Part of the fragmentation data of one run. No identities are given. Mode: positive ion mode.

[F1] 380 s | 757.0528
124.999[3]
184.073[100]
185.076[5]
571.476[4]
572.479[2]
576.512[3]
597.485[5]
598.499[2]
623.498[5]
627.515[2]
695.465[4]
696.454[3]
697.489[3]
722.477[4]
732.552[33]
733.558[21]
754.529[26]
755.541[25]
757.050[11]

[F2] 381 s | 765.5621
580.537[4]
623.502[12]
624.504[100]

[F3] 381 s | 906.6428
341.304[6]
629.548[100]
888.640[3]
889.576[12]

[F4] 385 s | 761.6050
125.000[3]
184.074[100]
185.077[43]
186.078[32]
187.080[4]
746.568[7]
747.574[6]
758.568[7]
759.134[6]
759.572[7]

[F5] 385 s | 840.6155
184.073[13]
600.505[7]
649.515[4]
655.564[46]
699.535[7]
741.522[6]
782.567[100]

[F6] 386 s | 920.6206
643.564[100]
903.593[13]
920.619[10]

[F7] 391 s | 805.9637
184.073[23]
185.077[3]
746.569[6]
747.571[100]
784.585[4]
785.585[4]

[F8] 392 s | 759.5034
86.098[3]
125.000[7]
184.074[100]
185.076[40]
757.136[12]

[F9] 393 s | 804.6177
184.074[18]
619.562[5]
649.519[3]
663.532[2]
746.567[100]
804.610[27]

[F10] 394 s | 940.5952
184.073[11]
746.567[100]
940.594[25]

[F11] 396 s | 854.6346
184.073[12]
614.520[2]
625.515[3]
626.522[16]
669.581[2]
755.538[2]
767.541[18]
796.583[100]
854.631[26]

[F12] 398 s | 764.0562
164.009[5]
184.074[28]
185.077[9]
186.077[4]
214.080[2]
247.239[2]
265.254[3]
306.278[6]
339.290[6]
340.280[3]
478.323[3]
512.307[2]
564.499[2]
579.534[67]
601.514[53]
602.511[4]
623.501[100]
625.529[3]
695.529[2]
706.534[3]
709.479[3]
721.471[15]
732.570[5]
734.542[2]
734.571[4]
742.514[3]
743.526[2]
744.529[3]
746.567[6]
747.563[8]
753.595[3]
754.593[7]
756.558[4]
758.573[6]
759.572[4]
764.063[5]

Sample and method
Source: Homo sapiens
Method: positive mode QTOF
Strain: HepG2
Material: cultured liver cells
Data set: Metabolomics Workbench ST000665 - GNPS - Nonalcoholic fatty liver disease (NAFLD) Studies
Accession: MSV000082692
